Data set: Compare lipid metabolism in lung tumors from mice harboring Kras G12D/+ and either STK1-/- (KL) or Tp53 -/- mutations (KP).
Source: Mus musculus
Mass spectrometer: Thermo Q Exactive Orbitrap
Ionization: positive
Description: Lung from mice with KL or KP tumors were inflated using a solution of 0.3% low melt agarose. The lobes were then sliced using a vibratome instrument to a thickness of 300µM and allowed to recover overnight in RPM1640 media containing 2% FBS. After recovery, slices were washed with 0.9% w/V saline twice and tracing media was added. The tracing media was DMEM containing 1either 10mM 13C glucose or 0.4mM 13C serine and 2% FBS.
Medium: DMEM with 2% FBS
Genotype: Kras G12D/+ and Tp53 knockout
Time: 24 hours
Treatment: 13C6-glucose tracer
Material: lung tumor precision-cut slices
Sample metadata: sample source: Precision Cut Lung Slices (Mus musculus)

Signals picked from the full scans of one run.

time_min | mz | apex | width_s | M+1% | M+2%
13.38 | 1635.418 | 8.6e5 | 6 | 93 | 103
13.38 | 1603.307 | 8.5e5 | 7 | 119 | 80
13.38 | 1648.342 | 6.9e5 | 5 | 100 | -
13.38 | 1607.322 | 6.3e5 | 5 | - | -
13.39 | 791.636 | 6.8e6 | 8 | - | -
13.39 | 789.619 | 1.4e6 | 3 | - | -
13.39 | 819.704 | 1.1e6 | 14 | - | -
13.39 | 1593.265 | 9.5e5 | 5 | - | -
13.39 | 1547.245 | 8.2e5 | 6 | - | -
13.39 | 796.622 | 6.4e5 | 19 | - | -
13.40 | 1594.269 | 1.5e6 | 5 | 35 | -
13.40 | 825.747 | 9.1e5 | 8 | - | -
13.40 | 821.733 | 7.5e5 | 8 | - | -
13.40 | 670.613 | 7.5e5 | 9 | 50 | -
13.42 | 756.589 | 3.9e6 | 14 | - | -
13.42 | 837.671 | 3.2e6 | 14 | - | -
13.42 | 792.640 | 2.3e6 | 8 | - | -
13.43 | 824.614 | 4.5e6 | 7 | 64 | 22
13.43 | 789.618 | 1.4e6 | 6 | - | -
13.44 | 848.650 | 2.5e6 | 8 | 71 | -
13.44 | 884.795 | 8.8e5 | 4 | - | -
13.45 | 794.644 | 4.4e6 | 8 | 49 | 17
13.45 | 626.634 | 1.8e6 | 4 | - | -
13.45 | 807.610 | 1.6e6 | 10 | - | -
13.45 | 649.623 | 1.2e6 | 5 | 33 | -
13.45 | 973.802 | 1.0e6 | 7 | - | -
13.46 | 758.605 | 1.4e6 | 13 | - | -
13.46 | 608.624 | 1.1e6 | 5 | - | -
13.47 | 902.788 | 6.5e6 | 12 | - | -
13.47 | 648.555 | 1.8e6 | 7 | - | -
13.47 | 905.799 | 1.2e6 | 13 | - | -
13.47 | 787.604 | 9.8e5 | 10 | - | -
13.47 | 941.802 | 7.5e5 | 12 | - | -
13.47 | 649.608 | 7.2e5 | 4 | - | -
13.47 | 646.598 | 6.9e5 | 4 | - | -
13.47 | 904.735 | 5.1e6 | 12 | 54 | 22
13.47 | 775.604 | 3.0e6 | 8 | 26 | 30
13.47 | 902.729 | 2.6e6 | 13 | - | -
13.47 | 920.709 | 1.8e6 | 11 | 60 | -
13.47 | 932.846 | 8.0e5 | 9 | - | -
13.48 | 569.513 | 6.1e6 | 6 | 34 | 12
13.48 | 782.606 | 5.1e6 | 8 | 55 | 16
13.48 | 806.607 | 3.0e6 | 12 | - | -
13.48 | 917.701 | 1.5e6 | 12 | 58 | -
13.48 | 1163.013 | 9.2e5 | 4 | 69 | -
13.48 | 764.598 | 8.7e5 | 6 | - | -
13.48 | 614.571 | 6.9e5 | 4 | - | -
13.48 | 610.479 | 6.7e5 | 5 | - | -
13.49 | 882.790 | 3.5e6 | 14 | 69 | 21
13.49 | 907.806 | 1.0e6 | 13 | 84 | 87
13.49 | 759.608 | 7.5e5 | 12 | - | -
13.50 | 591.495 | 6.8e6 | 6 | 34 | 7
13.50 | 819.657 | 6.6e6 | 9 | 53 | -
13.50 | 774.600 | 5.5e6 | 8 | - | -
13.50 | 901.726 | 4.3e6 | 12 | - | -
13.50 | 594.505 | 4.0e6 | 5 | 34 | -
13.50 | 572.523 | 3.7e6 | 5 | 37 | -
13.50 | 624.555 | 1.6e6 | 5 | 34 | -
13.50 | 627.565 | 9.4e5 | 4 | - | -
13.50 | 929.790 | 8.6e5 | 11 | 57 | -
13.50 | 607.469 | 8.1e5 | 5 | - | -
13.50 | 649.558 | 7.8e5 | 10 | - | -
13.50 | 933.849 | 7.2e5 | 13 | - | -
13.50 | 744.633 | 6.6e5 | 5 | - | -
13.51 | 800.653 | 6.3e6 | 12 | 50 | 22
13.51 | 903.791 | 1.5e6 | 12 | - | -
13.51 | 645.544 | 1.1e6 | 8 | 48 | -
13.51 | 903.733 | 1.0e6 | 13 | - | -
13.51 | 874.669 | 8.7e5 | 5 | 52 | -
13.51 | 592.528 | 7.7e5 | 4 | - | -
13.51 | 1160.002 | 7.3e5 | 4 | - | -
13.51 | 844.606 | 6.2e5 | 20 | - | -
13.52 | 509.492 | 4.2e6 | 6 | 34 | -
13.52 | 527.503 | 3.2e6 | 5 | 39 | -
13.52 | 806.760 | 1.4e6 | 16 | 64 | -
13.52 | 789.620 | 9.2e5 | 4 | - | -
13.52 | 811.605 | 9.0e5 | 19 | - | -
13.52 | 839.634 | 7.7e5 | 9 | - | -
13.52 | 745.594 | 7.0e5 | 10 | - | -
13.52 | 823.669 | 6.3e5 | 8 | - | -
13.52 | 624.628 | 6.2e5 | 6 | - | -
13.53 | 792.702 | 3.3e6 | 6 | 55 | 31
13.53 | 786.682 | 1.5e6 | 5 | - | -
13.53 | 908.768 | 1.5e6 | 20 | - | -
13.53 | 836.697 | 1.3e6 | 5 | 73 | -
13.53 | 972.800 | 1.2e6 | 15 | - | -
13.53 | 549.487 | 9.7e5 | 13 | - | -
13.53 | 843.722 | 9.2e5 | 5 | - | -
13.53 | 926.759 | 7.1e5 | 10 | - | -
13.53 | 573.487 | 6.4e5 | 10 | - | -
13.54 | 725.396 | 7.2e6 | 5 | 36 | 8
13.54 | 818.654 | 3.5e6 | 9 | - | -
13.54 | 544.530 | 1.7e6 | 6 | 43 | -
13.54 | 873.640 | 1.1e6 | 44 | - | -
13.54 | 797.653 | 9.7e5 | 8 | 58 | -
13.54 | 904.794 | 6.6e5 | 15 | - | -
13.54 | 861.764 | 3.5e6 | 14 | - | -
13.54 | 858.753 | 2.6e6 | 20 | - | -
13.54 | 821.664 | 1.7e6 | 9 | - | -
13.55 | 837.547 | 8.1e5 | 18 | - | -
